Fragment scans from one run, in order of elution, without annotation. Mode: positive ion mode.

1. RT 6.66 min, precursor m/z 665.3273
(85.0288, 13); (141.0660, 27); (159.0777, 99); (160.0770, 8); (165.0913, 10); (175.1127, 16); (177.0889, 7); (200.9546, 5); (221.1181, 70); (222.1210, 13); (223.0931, 5); (237.1103, 6); (277.1801, 6); (297.1059, 5); (351.1560, 100); (352.1609, 18); (353.1645, 8); (369.1687, 25); (370.1685, 7); (435.2505, 46); (436.2542, 17); (563.2570, 5); (622.0234, 6)

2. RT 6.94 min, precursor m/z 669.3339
(219.1004, 6); (220.1091, 4); (391.1420, 3); (457.2324, 3); (587.2426, 4); (615.2466, 5); (622.0358, 13); (669.3375, 100)

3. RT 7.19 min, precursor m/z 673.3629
(85.0302, 4); (159.0770, 24); (160.0800, 5); (163.0395, 23); (165.0531, 5); (177.0836, 5); (219.1019, 100); (220.1064, 16); (221.1176, 15); (222.1173, 8); (323.1234, 11); (435.2469, 13); (453.2609, 6)

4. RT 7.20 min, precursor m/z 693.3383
(610.2615, 5); (693.3370, 100)

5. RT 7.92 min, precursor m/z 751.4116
(643.2452, 4); (668.3285, 16); (669.3239, 9); (697.3334, 33); (698.3258, 5); (749.3934, 7); (749.5200, 5); (751.4136, 100)

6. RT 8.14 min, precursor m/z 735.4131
(457.2497, 5); (681.3381, 10); (735.4167, 100)

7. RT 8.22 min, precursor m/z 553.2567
(419.1808, 9); (550.6259, 21); (551.6299, 8); (553.2563, 100)

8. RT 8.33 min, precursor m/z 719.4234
(719.3289, 3); (719.4245, 100)

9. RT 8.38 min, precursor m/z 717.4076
(163.0208, 1); (392.9924, 3); (393.9919, 1); (423.0023, 13); (425.0106, 2); (439.2176, 2); (441.0082, 3); (441.2278, 1); (717.4087, 100)

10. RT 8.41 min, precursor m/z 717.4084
(422.9995, 3); (441.2397, 4); (715.3900, 10); (717.4079, 100)

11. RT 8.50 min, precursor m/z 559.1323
(184.8904, 2); (559.1302, 100)

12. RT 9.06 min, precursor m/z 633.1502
(224.0638, 2); (357.0685, 4); (633.1504, 100)

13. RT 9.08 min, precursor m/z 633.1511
(283.0491, 1); (285.0111, 1); (286.0068, 1); (355.0695, 1); (356.0695, 1); (357.0683, 2); (633.1506, 100)

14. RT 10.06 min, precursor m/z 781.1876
(149.0435, 1); (223.0666, 1); (224.0646, 1); (268.9928, 1); (281.0526, 1); (282.0575, 1); (283.0466, 1); (284.0524, 1); (285.0115, 2); (287.0056, 1); (299.0627, 2); (300.0666, 1); (301.0647, 3); (302.0657, 1); (342.0134, 1); (355.0671, 5); (356.0699, 3); (357.0672, 3); (358.0716, 1); (359.0364, 1); (371.1005, 1); (373.0937, 2); (429.0891, 1); (431.0887, 1); (781.1867, 100)

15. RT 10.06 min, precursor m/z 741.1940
(73.0480, 21); (147.0665, 24); (149.0466, 35); (150.0455, 8); (151.0411, 7); (167.0559, 30); (221.0846, 33); (222.0856, 7); (225.0436, 18); (239.0953, 34); (240.0984, 7); (266.9938, 7); (281.0517, 45); (282.0535, 13); (283.0493, 15); (285.0120, 9); (299.0631, 100); (300.0641, 31); (301.0603, 16); (326.9675, 10); (341.0188, 29); (342.0221, 14); (343.0116, 12); (344.9732, 14); (355.0706, 33); (356.0676, 8); (357.0708, 7); (359.0302, 53); (360.0293, 18); (361.0303, 15); (415.0354, 40); (416.0471, 14); (417.0352, 18); (429.0875, 12); (430.0865, 12); (503.1108, 9)

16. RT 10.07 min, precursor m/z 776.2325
(149.0463, 11); (167.0601, 13); (223.0654, 45); (224.0680, 12); (225.0417, 8); (267.0016, 16); (281.0533, 17); (285.0094, 17); (286.0117, 7); (287.0013, 7); (297.0839, 25); (299.0649, 43); (300.0623, 13); (301.0618, 12); (302.0648, 7); (341.0189, 20); (355.0718, 100); (356.0710, 34); (357.0685, 18); (359.0333, 34); (360.0298, 8); (361.0300, 7); (371.1061, 46); (372.0982, 17); (373.0877, 11); (429.0901, 28); (445.1226, 17)

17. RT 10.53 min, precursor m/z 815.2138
(147.0672, 11); (149.0446, 16); (150.0465, 5); (167.0562, 16); (207.0341, 4); (221.0849, 32); (222.0858, 4); (223.0847, 5); (225.0457, 10); (239.0959, 35); (240.0945, 4); (241.0947, 5); (266.9999, 6); (281.0526, 32); (282.0534, 10); (283.0505, 4); (285.0128, 17); (299.0627, 48); (300.0608, 12); (302.0607, 4); (341.0211, 15); (342.0199, 4); (344.9792, 11); (355.0706, 100); (356.0721, 45); (357.0680, 16); (358.0650, 5); (359.0317, 19); (360.0319, 8); (400.9895, 4); (415.0349, 15); (416.0366, 6); (417.0297, 6); (418.9974, 10); (429.0911, 6); (503.1082, 5)

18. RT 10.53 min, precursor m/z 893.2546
(149.0462, 11); (167.0572, 7); (221.0851, 10); (223.0661, 18); (224.0649, 4); (225.0457, 8); (239.0970, 10); (267.0021, 7); (281.0525, 16); (282.0511, 5); (285.0104, 14); (286.0138, 4); (297.0854, 6); (299.0616, 29); (300.0637, 10); (301.0609, 4); (341.0185, 17); (355.0707, 100); (356.0708, 34); (357.0715, 18); (359.0296, 29); (360.0330, 7); (361.0280, 7); (371.1017, 27); (372.1034, 9); (373.0958, 8); (415.0403, 8); (416.0378, 4); (417.0371, 4); (429.0898, 23); (430.0895, 9); (431.0883, 6); (445.1194, 8); (446.1219, 5); (447.1174, 4); (503.1093, 5)

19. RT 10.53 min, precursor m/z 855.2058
(223.0676, 9); (225.0629, 9); (281.0479, 9); (285.0142, 9); (287.0133, 4); (299.0625, 11); (300.0612, 9); (301.0528, 5); (341.0180, 14); (355.0688, 26); (356.0707, 28); (357.0729, 29); (358.0732, 6); (359.0272, 10); (360.0229, 6); (361.0300, 7); (371.0980, 12); (372.1033, 8); (373.0986, 7); (429.0940, 11); (430.0838, 5); (431.0787, 9); (855.2070, 100)

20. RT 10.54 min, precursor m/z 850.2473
(149.0448, 8); (167.0559, 4); (190.9049, 4); (221.0856, 4); (223.0633, 20); (225.0560, 5); (266.9989, 7); (281.0548, 25); (283.0535, 6); (285.0121, 24); (286.0135, 5); (297.0824, 8); (298.0826, 6); (299.0633, 19); (300.0649, 11); (301.0598, 6); (341.0192, 16); (342.0194, 8); (343.0113, 6); (355.0714, 100); (356.0739, 40); (357.0724, 21); (358.0620, 6); (359.0305, 23); (360.0254, 9); (361.0338, 9); (371.1008, 36); (372.1081, 12); (373.0986, 16); (374.1011, 4); (415.0330, 9); (429.0901, 27); (430.0911, 10); (431.0900, 5); (445.1217, 8); (446.1192, 4)

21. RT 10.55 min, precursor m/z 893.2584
(73.0468, 8); (149.0456, 8); (167.0555, 7); (190.9047, 5); (221.0841, 9); (223.0635, 17); (225.0414, 6); (239.0984, 9); (281.0532, 16); (283.0544, 4); (285.0094, 10); (297.0829, 4); (299.0620, 27); (301.0607, 6); (341.0205, 11); (343.0123, 5); (355.0703, 100); (356.0714, 49); (357.0682, 18); (358.0722, 8); (359.0284, 22); (360.0301, 7); (361.0266, 12); (371.1011, 27); (372.1014, 5); (373.0951, 7); (415.0370, 5); (416.0548, 4); (429.0895, 23); (430.0930, 17); (431.0855, 5); (445.1193, 9); (446.1167, 6); (503.1005, 7); (505.1082, 5)

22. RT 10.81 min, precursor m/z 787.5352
(330.8438, 5); (535.2543, 12); (536.2669, 5); (787.5381, 100)

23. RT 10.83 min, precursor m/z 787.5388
(535.2613, 14); (536.2605, 8); (784.1787, 5); (787.5378, 100)

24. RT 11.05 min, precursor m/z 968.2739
(73.0482, 4); (91.0587, 4); (147.0655, 5); (149.0456, 13); (167.0562, 6); (207.0314, 5); (221.0862, 11); (223.0651, 16); (225.0467, 7); (239.0956, 11); (281.0510, 12); (285.0150, 9); (295.1056, 6); (297.0830, 4); (299.0620, 29); (300.0652, 9); (301.0570, 5); (341.0185, 19); (342.0177, 6); (355.0717, 100); (356.0719, 36); (357.0679, 16); (359.0298, 25); (360.0315, 10); (361.0306, 9); (371.1026, 33); (372.1048, 13); (373.0933, 12); (415.0456, 6); (429.0900, 51); (430.0866, 16); (431.0848, 14); (432.0867, 4); (445.1217, 17); (446.1158, 6); (503.1045, 4)

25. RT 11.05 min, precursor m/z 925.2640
(73.0482, 6); (149.0454, 16); (167.0545, 7); (223.0636, 9); (224.0705, 4); (225.0364, 5); (267.0012, 4); (281.0527, 23); (285.0106, 6); (297.0822, 9); (299.0637, 22); (300.0643, 9); (301.0591, 6); (341.0193, 24); (355.0136, 4); (355.0718, 100); (356.0739, 34); (357.0695, 18); (358.0775, 8); (359.0272, 17); (360.0279, 9); (361.0278, 6); (371.1046, 28); (372.1022, 14); (373.1052, 13); (429.0878, 27); (430.0904, 10); (431.0896, 12); (445.1152, 23); (446.1185, 14); (922.0089, 5)

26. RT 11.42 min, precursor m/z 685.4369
(107.9686, 1); (685.4360, 100)

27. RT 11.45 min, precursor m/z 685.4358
(685.4352, 100)

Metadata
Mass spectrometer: maXis
Method: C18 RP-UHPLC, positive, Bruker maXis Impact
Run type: blank
Dataset: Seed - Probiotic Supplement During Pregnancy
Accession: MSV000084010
